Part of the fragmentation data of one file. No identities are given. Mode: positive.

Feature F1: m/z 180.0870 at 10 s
84.952 9
120.863 18
127.138 5
144.164 9
145.149 100
161.967 41

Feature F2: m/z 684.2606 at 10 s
325.175 44
342.168 65
456.336 19
486.366 17
488.235 16
503.419 20
504.185 30
505.186 24
527.298 19
564.344 16
637.998 18
647.215 19
648.342 16
649.144 18
665.226 58
666.282 100
667.315 44
674.083 18

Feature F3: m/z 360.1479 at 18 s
129.074 9
180.193 31
213.185 12
226.221 17
240.287 15
244.235 39
245.272 12
270.208 9
271.325 15
299.233 11
300.198 14
315.308 12
325.138 11
341.254 100
342.271 85
343.268 27
350.432 22
351.947 18

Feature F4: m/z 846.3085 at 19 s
325.125 54
501.278 20
555.287 23
591.148 19
619.569 36
620.203 25
705.954 19
786.711 20
793.898 64
800.458 22
809.356 45
810.437 18
820.819 30
825.120 23
827.372 100
828.484 93
829.738 51
834.617 59

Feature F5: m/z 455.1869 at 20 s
186.117 3
188.194 14
276.247 48
287.179 17
294.218 11
325.180 3
347.200 100
365.088 8
437.241 57

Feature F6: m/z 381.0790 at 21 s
180.052 3
202.164 100
250.192 3
290.168 6
292.073 4
293.225 4
320.212 4
345.265 5
362.234 18
363.261 14
364.294 5
372.072 4
372.837 3

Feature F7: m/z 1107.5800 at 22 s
996.611 15
997.688 8
1044.610 4
1045.686 5
1046.661 4
1049.642 4
1061.804 10
1062.647 19
1063.602 19
1072.633 6
1073.546 4
1077.588 27
1078.660 15
1079.657 73
1080.645 42
1089.626 83
1090.619 100
1091.696 29

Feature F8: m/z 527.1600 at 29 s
203.088 4
305.149 8
347.172 100
348.307 14
365.145 87
366.157 11
407.355 8
437.197 7
467.220 57
468.230 12
508.238 5
509.199 47
510.325 9

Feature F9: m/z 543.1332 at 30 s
303.165 19
362.237 14
363.055 54
380.250 16
381.154 26
396.339 17
443.467 21
481.864 22
483.547 21
498.293 15
499.583 16
524.194 100
525.289 96
526.234 59
533.007 42
533.906 18
535.142 17
541.599 14

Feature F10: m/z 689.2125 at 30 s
347.189 28
365.282 22
366.313 3
467.310 7
509.213 51
510.219 10
527.201 100
528.323 23
569.368 9
629.293 55
630.262 13
670.475 5
671.318 19
672.272 10

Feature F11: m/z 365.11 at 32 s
185.094 6
203.108 59
244.100 3
245.111 7
257.146 17
275.132 11
304.362 9
305.181 57
306.167 4
347.099 100
348.185 5

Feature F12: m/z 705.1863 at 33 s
363.237 36
525.267 52
526.170 47
542.415 29
543.257 88
622.918 28
633.084 25
644.479 39
649.550 65
658.756 39
660.195 27
668.309 30
669.570 31
685.604 34
686.452 80
687.386 100
688.359 41
693.466 29

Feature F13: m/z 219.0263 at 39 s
148.031 26
173.123 4
175.188 16
184.181 7
200.032 100
201.198 33

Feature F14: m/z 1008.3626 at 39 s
325.028 100
342.237 21
486.904 43
834.495 13
882.279 17
885.235 16
894.643 13
926.255 27
932.529 30
947.488 50
949.094 12
952.064 18
959.606 21
963.524 23
988.537 18
989.475 33
990.358 45
991.442 24

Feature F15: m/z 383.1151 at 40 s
202.121 100
203.197 79
364.189 15
365.155 7
366.225 9

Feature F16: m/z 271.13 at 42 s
136.148 7
165.093 8
182.110 100
200.137 66
207.169 5
211.162 10
225.188 14
227.129 9
253.206 17
254.173 6

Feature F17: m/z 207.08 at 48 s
108.964 3
122.059 4
147.068 6
161.167 6
162.174 6
162.988 4
171.144 4
188.084 39
189.224 100
190.119 19
191.076 7

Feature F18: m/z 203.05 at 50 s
82.056 10
83.077 16
112.015 10
113.086 9
129.170 4
139.868 4
142.031 100
143.077 10
157.159 5
158.167 8
159.184 4
184.236 5
185.148 12
186.196 3
193.859 6

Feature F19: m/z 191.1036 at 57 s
144.155 5
155.149 3
172.136 29
173.113 100
174.199 12
181.232 28
182.140 8

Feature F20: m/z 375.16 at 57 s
212.202 12
226.243 12
228.149 14
246.302 28
285.211 16
286.214 13
314.155 15
315.316 14
328.876 15
330.105 35
331.085 19
339.226 19
356.200 94
357.279 100
358.304 46
359.277 17
365.043 23
366.905 26

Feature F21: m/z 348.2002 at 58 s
180.134 11
185.164 18
227.190 32
230.183 9
232.192 57
258.078 9
259.163 14
301.349 9
302.329 10
303.343 15
311.181 12
312.228 10
329.197 100
330.175 73
331.247 31
338.251 26
339.012 13
339.904 9

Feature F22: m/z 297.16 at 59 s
136.126 6
162.178 100
163.169 10
164.140 9
168.141 7
196.180 4
208.169 25
225.213 5
226.211 28
251.153 6
252.244 11
253.187 6
260.201 9
261.166 11
278.172 37
279.174 52
280.250 22
281.307 4

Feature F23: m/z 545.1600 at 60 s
364.156 19
365.211 100
366.307 13
383.198 6
397.117 17
398.126 13
455.042 6
485.173 4
498.203 6
499.274 5
500.238 5
501.168 5
509.333 5
526.264 21
527.284 27
528.349 13
534.780 7
536.638 7

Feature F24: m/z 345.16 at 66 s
175.189 21
180.154 21
213.178 14
228.207 25
229.234 12
245.123 15
246.111 18
255.147 34
256.134 17
257.157 26
264.217 63
284.273 15
285.165 15
315.179 12
326.214 62
327.219 100
328.256 48
335.771 28

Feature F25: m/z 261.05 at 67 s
129.138 29
130.087 7
147.069 16
172.159 24
173.122 23
197.189 18
198.149 7
201.153 9
214.175 17
215.211 12
216.260 9
224.082 23
226.186 7
242.157 77
243.160 85
244.262 100
251.181 8
251.881 13

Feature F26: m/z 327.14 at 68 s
140.150 43
156.091 21
180.202 100
226.134 18
237.267 18
238.144 23
239.089 32
251.014 20
267.161 14
281.308 24
282.283 49
283.269 21
291.035 16
308.163 84
309.174 83
310.214 39
317.189 24
317.938 57

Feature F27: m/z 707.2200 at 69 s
365.175 100
526.109 3
527.197 8
528.203 5
544.293 3
560.307 9
686.161 4
688.248 10
689.226 10
690.324 6

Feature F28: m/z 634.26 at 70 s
436.349 19
439.319 16
453.007 14
454.390 32
455.178 81
471.481 23
472.444 14
514.413 18
545.233 14
548.894 14
587.940 20
597.175 28
598.240 36
599.211 19
615.337 92
616.326 100
617.333 57
624.315 15

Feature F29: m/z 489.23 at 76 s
309.205 16
326.223 15
342.158 24
398.309 14
399.184 27
428.368 16
429.243 13
443.260 13
444.321 16
445.391 15
452.164 17
453.189 15
454.311 13
470.213 74
471.253 100
472.259 31
479.233 19
480.225 20

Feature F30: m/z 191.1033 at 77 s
130.157 18
143.157 95
144.139 3
146.118 9
147.188 4
154.102 23
172.150 100

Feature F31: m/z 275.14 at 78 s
128.957 15
156.158 64
157.121 54
158.141 65
184.202 16
186.161 33
215.219 29
228.073 21
229.242 20
230.216 22
231.076 15
238.121 26
239.184 26
256.172 100
257.118 88
258.157 44
259.283 43
265.301 84

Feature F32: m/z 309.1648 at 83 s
147.145 4
225.256 25
273.217 34
291.140 100

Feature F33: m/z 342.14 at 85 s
144.170 14
180.110 94
222.039 7
282.274 4
284.195 4
288.186 4
298.241 3
306.180 21
323.391 10
324.224 100
325.311 7
326.258 5

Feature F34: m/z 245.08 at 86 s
112.114 7
148.144 5
157.135 19
175.173 4
185.235 4
189.221 7
196.199 4
199.111 100
200.091 29
201.016 8
227.142 28
228.140 12
229.277 50
235.187 4

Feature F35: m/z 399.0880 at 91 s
180.210 7
218.012 4
219.096 14
220.185 4
250.136 100
265.073 29
278.062 4
279.169 4
298.176 47
308.979 8
331.100 5
336.287 6
338.085 17
339.152 8
380.214 20
381.216 17
382.111 7
390.091 5

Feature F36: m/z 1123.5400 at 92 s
995.659 5
1012.627 18
1013.561 12
1062.708 8
1064.672 5
1065.687 7
1077.558 11
1078.556 27
1079.571 25
1080.592 6
1088.670 4
1093.622 34
1094.560 22
1095.594 100
1096.565 58
1105.510 85
1106.562 95
1107.530 25

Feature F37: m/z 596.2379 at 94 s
180.167 18
344.289 18
353.303 29
425.079 34
434.166 34
506.374 22
515.416 100
516.487 15
527.238 39
528.262 21
549.184 27
550.109 27
551.201 13
560.091 15
577.361 43
578.326 41
579.319 12
587.272 15

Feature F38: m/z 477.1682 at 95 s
226.175 11
250.215 5
305.151 6
316.124 17
365.183 21
369.262 12
387.212 100
388.257 15
405.282 17
409.060 6
417.060 8
431.143 12
432.089 6
458.211 20
459.238 61
460.278 15
467.484 8
468.315 6

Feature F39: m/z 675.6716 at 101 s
467.263 9
512.271 10
527.409 9
528.447 9
554.265 7
561.210 9
574.354 9
584.159 10
612.415 27
613.277 7
630.288 16
631.427 11
638.402 12
639.503 10
656.310 100
657.308 54
658.355 14
665.556 15

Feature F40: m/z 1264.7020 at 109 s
1004.371 40
1143.166 49
1157.800 35
1176.808 40
1189.254 45
1208.691 86
1220.691 41
1223.275 31
1224.736 52
1226.600 75
1227.362 58
1231.314 43
1238.187 68
1245.646 100
1246.542 39
1247.398 36
1249.617 64
1250.257 34

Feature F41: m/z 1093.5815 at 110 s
982.635 15
983.680 7
1030.551 4
1031.613 5
1032.604 6
1035.633 4
1047.660 9
1048.646 25
1049.643 17
1050.640 4
1058.672 6
1063.680 29
1064.949 26
1065.723 70
1066.651 38
1075.640 86
1076.587 100
1077.549 28

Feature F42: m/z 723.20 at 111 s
380.136 14
381.166 57
527.181 41
542.233 13
543.304 23
560.261 16
576.311 24
594.396 14
602.127 14
603.185 21
633.283 17
662.257 14
679.450 26
687.466 17
704.271 83
705.301 100
706.292 34
713.171 17

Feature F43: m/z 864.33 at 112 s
627.796 22
642.460 48
666.270 42
702.142 26
750.827 28
753.856 40
773.453 40
783.840 39
787.536 29
805.379 29
810.238 29
819.258 30
834.703 22
837.554 34
845.461 56
846.537 100
847.528 90
848.424 42

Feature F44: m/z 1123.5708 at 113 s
1012.783 13
1013.797 6
1062.823 4
1064.791 3
1065.779 4
1077.968 7
1078.840 19
1079.785 18
1080.780 8
1093.772 25
1095.045 22
1095.919 100
1096.719 37
1097.711 15
1105.724 80
1106.655 77
1107.644 28
1108.606 8

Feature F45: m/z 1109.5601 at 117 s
996.708 8
997.715 9
998.638 8
1062.740 15
1063.717 22
1064.669 16
1065.641 9
1077.687 18
1078.877 28
1079.750 54
1080.702 68
1081.637 46
1082.632 18
1089.620 49
1090.670 100
1091.660 85
1092.632 44
1093.684 9

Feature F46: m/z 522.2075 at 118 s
163.174 10
180.089 66
181.187 47
353.249 33
361.282 18
403.258 15
410.387 10
424.347 12
433.133 15
465.356 10
469.240 13
479.290 16
487.275 23
505.302 100
506.290 56
507.207 13
514.275 29
515.078 13

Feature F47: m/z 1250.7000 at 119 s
1097.944 44
1124.793 41
1154.996 46
1168.505 45
1169.346 59
1181.022 54
1184.119 51
1205.075 60
1206.396 56
1214.494 70
1220.732 52
1224.933 89
1230.713 55
1231.824 68
1232.645 100
1234.063 52
1234.793 98
1236.052 47

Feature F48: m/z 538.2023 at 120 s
340.367 9
358.277 10
375.238 13
417.188 10
422.084 10
424.451 20
439.260 14
476.980 11
483.327 15
501.309 22
519.324 100
520.220 44
521.140 17
527.695 12
528.575 30
529.396 17
530.001 19
536.687 28

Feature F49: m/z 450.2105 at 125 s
223.124 20
227.240 14
288.344 45
330.299 77
337.240 14
342.333 39
355.391 16
381.122 19
403.090 33
405.290 31
406.306 38
414.303 70
419.423 15
420.309 64
431.191 67
432.231 100
433.182 19
440.118 20

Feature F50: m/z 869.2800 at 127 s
526.545 25
527.258 100
666.060 21
706.188 20
707.316 14
748.875 14
754.461 18
780.145 12
808.396 15
809.356 15
824.490 15
825.489 16
838.146 22
844.083 14
849.512 23
850.368 52
851.349 52
852.464 26

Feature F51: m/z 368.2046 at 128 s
180.114 10
203.230 17
204.181 9
205.199 25
277.129 11
278.220 11
279.240 17
297.234 14
305.185 11
306.332 26
307.133 34
308.184 8
323.192 8
331.219 9
332.273 8
337.110 8
349.220 100
350.297 88

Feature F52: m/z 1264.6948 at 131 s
969.925 27
977.687 25
1015.970 37
1086.522 100
1151.780 24
1168.311 30
1176.557 44
1183.457 24
1185.388 25
1221.423 33
1229.095 29
1233.280 40
1237.315 44
1246.711 42
1247.576 76
1248.578 31
1249.925 27
1251.625 43

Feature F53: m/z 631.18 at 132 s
439.189 16
450.822 11
468.335 16
494.135 10
510.449 14
516.410 13
517.471 13
568.380 12
570.464 14
571.485 13
586.336 27
594.341 19
602.215 10
612.359 100
613.349 49
614.458 22
621.029 12
621.994 11

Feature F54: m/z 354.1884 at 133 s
192.070 13
263.331 17
264.179 52
272.069 29
273.023 32
273.759 14
283.346 10
292.280 15
293.251 9
308.264 11
309.316 16
310.318 11
317.266 12
318.290 9
335.200 47
336.176 100
344.379 31
345.327 25

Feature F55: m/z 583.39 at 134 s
240.134 59
297.291 20
343.275 23
402.341 12
403.265 14
420.306 24
421.210 16
453.808 15
468.416 15
469.418 24
483.282 22
538.269 47
539.335 21
552.465 12
564.292 100
565.386 68
566.462 35
573.590 14

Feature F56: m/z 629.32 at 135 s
303.110 17
366.306 38
407.228 17
408.428 17
466.239 26
467.300 32
497.327 16
508.281 15
513.247 24
528.493 38
569.161 45
584.445 24
585.303 21
592.349 19
610.266 100
611.390 69
612.391 27
619.368 16

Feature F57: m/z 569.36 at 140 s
243.187 20
285.195 18
303.190 30
349.366 16
407.240 52
449.269 18
469.368 24
508.323 23
509.254 46
510.378 15
538.204 21
550.277 59
551.353 56
552.287 56
559.186 15
560.228 43
561.017 100
561.957 17

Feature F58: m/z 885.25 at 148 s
660.363 25
687.425 31
698.268 58
698.971 100
741.313 32
755.103 73
774.621 51
782.615 24
783.687 25
801.455 53
823.786 47
834.366 29
838.148 43
852.293 48
854.556 26
865.393 88
866.350 85
867.444 64

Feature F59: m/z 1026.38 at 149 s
883.271 31
920.553 21
926.522 32
947.079 28
953.198 22
964.958 23
980.795 20
990.368 51
996.994 32
1004.206 28
1004.930 24
1005.902 26
1006.939 34
1007.645 100
1008.467 66
1009.549 88
1010.670 26
1011.704 42

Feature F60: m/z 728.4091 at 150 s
445.133 20
500.403 19
548.299 17
555.570 14
563.227 23
564.728 14
566.349 17
581.217 16
598.355 15
628.400 22
647.526 30
666.635 17
669.650 14
683.348 21
684.350 20
709.307 62
710.291 100
711.335 62

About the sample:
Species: Bacillus
MS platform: LTQ FT
Study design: Bacterial colonies of many Bacillus and Pseudomonas strains were analysed by nanoDESI MS/MS to build a molecular network of their metabolites. The design compares strains across two genera without treatments.
Sample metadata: material: bacterial colony; method: nanoDESI LTQ FT
Data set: MS/MS networking guided analysis of molecule and gene cluster families - Figure 1
MassIVE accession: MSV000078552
